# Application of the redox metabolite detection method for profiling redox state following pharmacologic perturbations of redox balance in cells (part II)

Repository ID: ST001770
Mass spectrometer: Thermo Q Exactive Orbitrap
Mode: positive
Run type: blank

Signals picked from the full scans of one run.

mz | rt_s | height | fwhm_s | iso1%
194.140 | 763 | 2.7e4 | 28 | -
238.143 | 765 | 2.6e4 | 11 | -
454.870 | 765 | 2.5e4 | 13 | -
298.915 | 767 | 3.8e4 | 26 | -
198.112 | 767 | 3.7e4 | 46 | -
304.175 | 767 | 3.1e4 | 11 | -
244.902 | 767 | 2.9e4 | 20 | -
107.070 | 767 | 2.7e4 | 15 | -
289.248 | 767 | 2.5e4 | 11 | -
187.097 | 767 | 2.4e4 | 18 | -
398.874 | 769 | 4.0e4 | 15 | -
232.169 | 769 | 3.5e4 | 24 | -
158.913 | 769 | 2.9e4 | 28 | -
83.060 | 769 | 2.8e4 | 13 | -
206.067 | 769 | 2.8e4 | 26 | -
102.091 | 772 | 4.3e4 | 72 | -
157.122 | 772 | 4.2e4 | 184 | -
576.410 | 772 | 4.0e4 | 99 | -
236.113 | 772 | 3.9e4 | 53 | -
252.003 | 772 | 3.4e4 | 26 | -
72.081 | 772 | 3.2e4 | 9 | -
168.138 | 772 | 2.3e4 | 9 | -
157.097 | 772 | 2.2e4 | 9 | -
74.060 | 774 | 4.3e4 | 149 | -
186.185 | 774 | 3.5e4 | 22 | -
211.096 | 774 | 3.1e4 | 18 | -
236.073 | 774 | 2.9e4 | 11 | -
145.986 | 774 | 2.7e4 | 18 | -
228.123 | 774 | 2.7e4 | 11 | -
153.993 | 774 | 2.6e4 | 11 | -
235.154 | 776 | 4.3e4 | 26 | -
100.039 | 776 | 3.6e4 | 37 | -
181.979 | 776 | 3.4e4 | 22 | -
223.096 | 776 | 3.3e4 | 13 | -
115.095 | 776 | 3.1e4 | 11 | -
118.069 | 776 | 3.0e4 | 11 | -
332.185 | 776 | 2.9e4 | 11 | -
285.181 | 776 | 2.8e4 | 11 | -
346.031 | 776 | 2.5e4 | 9 | -
226.159 | 778 | 4.3e4 | 96 | -
171.100 | 778 | 4.1e4 | 48 | -
213.185 | 778 | 4.1e4 | 215 | -
88.112 | 778 | 3.9e4 | 13 | -
102.128 | 778 | 3.5e4 | 31 | -
332.331 | 778 | 3.4e4 | 20 | -
200.165 | 778 | 3.4e4 | 33 | -
200.938 | 778 | 3.3e4 | 9 | -
100.024 | 778 | 3.2e4 | 22 | -
206.089 | 778 | 3.1e4 | 50 | -
180.102 | 778 | 3.1e4 | 20 | -
241.216 | 778 | 3.1e4 | 22 | -
194.154 | 778 | 2.7e4 | 9 | -
184.181 | 780 | 3.7e4 | 46 | -
278.928 | 780 | 3.3e4 | 9 | -
278.269 | 780 | 3.3e4 | 26 | -
262.144 | 780 | 3.0e4 | 9 | -
123.092 | 780 | 2.9e4 | 22 | -
182.190 | 780 | 2.4e4 | 18 | -
371.315 | 782 | 4.1e4 | 42 | -
344.227 | 782 | 4.0e4 | 42 | -
109.101 | 782 | 3.7e4 | 26 | -
238.144 | 782 | 3.1e4 | 9 | -
193.134 | 785 | 4.3e4 | 68 | -
125.038 | 785 | 4.2e4 | 33 | -
251.070 | 785 | 4.0e4 | 46 | -
124.041 | 785 | 3.9e4 | 9 | -
365.207 | 785 | 3.3e4 | 22 | -
304.175 | 785 | 2.9e4 | 18 | -
176.924 | 787 | 3.7e4 | 55 | -
326.146 | 787 | 3.4e4 | 24 | -
620.435 | 787 | 3.3e4 | 11 | -
195.138 | 787 | 3.1e4 | 9 | -
195.974 | 787 | 2.7e4 | 9 | -
187.133 | 787 | 2.6e4 | 9 | -
357.282 | 789 | 3.8e4 | 70 | -
405.300 | 789 | 3.4e4 | 77 | -
223.980 | 789 | 3.3e4 | 13 | -
351.937 | 789 | 3.3e4 | 33 | -
186.185 | 789 | 3.2e4 | 15 | -
136.931 | 789 | 3.1e4 | 18 | -
158.081 | 789 | 3.0e4 | 42 | -
432.887 | 791 | 3.5e4 | 13 | -
198.113 | 791 | 3.4e4 | 42 | -
118.069 | 791 | 3.0e4 | 13 | -
156.003 | 791 | 3.0e4 | 9 | -
131.086 | 791 | 2.7e4 | 22 | -
355.944 | 793 | 4.5e4 | 61 | -
125.036 | 793 | 4.3e4 | 88 | -
294.227 | 793 | 4.2e4 | 33 | -
532.384 | 793 | 4.2e4 | 33 | -
193.095 | 793 | 4.1e4 | 28 | -
127.075 | 793 | 3.9e4 | 11 | -
139.075 | 793 | 3.9e4 | 96 | -
332.331 | 793 | 3.3e4 | 11 | -
130.933 | 793 | 3.1e4 | 18 | -
180.102 | 793 | 2.9e4 | 13 | -
154.948 | 793 | 2.7e4 | 15 | -
87.044 | 793 | 2.5e4 | 22 | -
200.128 | 793 | 2.3e4 | 15 | -
403.305 | 796 | 4.2e4 | 31 | -
